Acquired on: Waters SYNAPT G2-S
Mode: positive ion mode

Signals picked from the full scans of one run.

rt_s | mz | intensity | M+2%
840 | 809.8002 | 6.5e3 | -
840 | 835.1923 | 6.2e3 | -
840 | 835.2488 | 6.0e3 | -
840 | 841.3565 | 4.4e3 | -
843 | 835.1474 | 6.8e3 | -
843 | 841.4529 | 4.9e3 | -
843 | 835.1004 | 4.4e3 | -
843 | 801.8023 | 3.3e3 | -
843 | 841.2867 | 3.2e3 | -
843 | 808.6355 | 3.1e3 | -
843 | 811.7871 | 3.0e3 | -
843 | 769.6021 | 2.9e3 | -
843 | 834.4115 | 2.5e3 | -
848 | 809.0336 | 5.1e3 | -
848 | 803.6939 | 4.6e3 | -
848 | 765.3777 | 4.5e3 | -
848 | 810.8887 | 3.8e3 | -
848 | 835.3987 | 3.4e3 | -
852 | 841.1017 | 5.2e3 | -
852 | 761.8399 | 5.0e3 | -
852 | 762.2732 | 4.3e3 | -
852 | 804.0079 | 4.0e3 | -
852 | 845.4071 | 3.8e3 | -
852 | 819.1497 | 3.0e3 | -
857 | 814.4765 | 7.6e3 | -
857 | 763.3753 | 6.8e3 | -
857 | 803.9015 | 6.0e3 | -
857 | 830.4513 | 5.6e3 | -
857 | 814.6741 | 5.6e3 | -
857 | 814.7393 | 5.1e3 | -
857 | 762.4125 | 3.4e3 | -
857 | 764.8102 | 3.3e3 | -
861 | 770.3927 | 6.0e3 | -
861 | 803.6005 | 4.3e3 | -
861 | 845.8607 | 4.1e3 | -
861 | 840.3937 | 3.8e3 | -
861 | 775.2100 | 3.8e3 | -
861 | 849.4222 | 3.7e3 | -
861 | 836.7763 | 3.7e3 | -
861 | 848.3617 | 3.5e3 | -
861 | 839.7261 | 3.0e3 | -
864 | 660.9110 | 7.2e3 | -
864 | 661.0558 | 6.5e3 | -
864 | 820.9969 | 5.5e3 | -
864 | 841.7579 | 4.4e3 | -
864 | 846.2574 | 3.8e3 | -
864 | 803.3981 | 3.0e3 | -
869 | 846.0568 | 4.8e3 | -
869 | 799.4026 | 3.8e3 | -
869 | 800.4037 | 3.8e3 | -
873 | 651.1117 | 6.1e3 | -
873 | 820.4178 | 5.9e3 | -
873 | 348.0689 | 3.9e3 | -
873 | 849.0983 | 3.1e3 | -
873 | 484.1138 | 2.9e3 | -
873 | 136.0620 | 2.8e3 | -
878 | 848.4485 | 3.7e3 | -
882 | 845.7648 | 5.1e3 | -
882 | 762.3933 | 3.7e3 | -
882 | 785.4003 | 3.6e3 | -
882 | 847.4048 | 3.3e3 | -
882 | 848.2527 | 3.2e3 | -
882 | 816.8690 | 3.2e3 | -
882 | 848.5613 | 2.6e3 | -
887 | 827.4215 | 4.7e3 | -
887 | 843.4255 | 4.3e3 | -
887 | 172.1080 | 3.8e3 | -
887 | 781.4130 | 3.7e3 | -
887 | 810.1145 | 3.2e3 | -
887 | 834.4295 | 3.0e3 | -
887 | 763.8173 | 2.8e3 | -
887 | 811.7419 | 2.7e3 | -
887 | 843.7010 | 2.6e3 | -
890 | 689.2737 | 7.8e3 | -
890 | 688.8114 | 7.5e3 | -
890 | 845.9647 | 7.0e3 | -
890 | 759.6333 | 6.3e3 | -
890 | 846.1608 | 5.8e3 | -
890 | 768.9646 | 5.1e3 | -
890 | 829.0445 | 4.9e3 | -
890 | 773.3868 | 4.5e3 | -
890 | 818.0575 | 4.4e3 | -
890 | 830.8661 | 4.4e3 | -
890 | 749.7945 | 4.4e3 | -
890 | 817.4087 | 4.0e3 | -
890 | 849.7893 | 3.7e3 | -
890 | 817.5025 | 2.9e3 | -
890 | 714.0522 | 2.3e3 | -
894 | 689.3521 | 7.8e3 | -
894 | 764.7998 | 7.4e3 | -
894 | 764.5130 | 7.1e3 | -
894 | 760.1331 | 7.0e3 | -
894 | 813.7816 | 6.7e3 | -
894 | 746.0472 | 6.1e3 | -
894 | 817.6845 | 6.0e3 | -
894 | 749.6262 | 5.8e3 | -
894 | 701.5859 | 5.8e3 | -
894 | 816.1400 | 5.3e3 | -
894 | 758.4677 | 5.2e3 | -
894 | 769.2348 | 5.1e3 | -
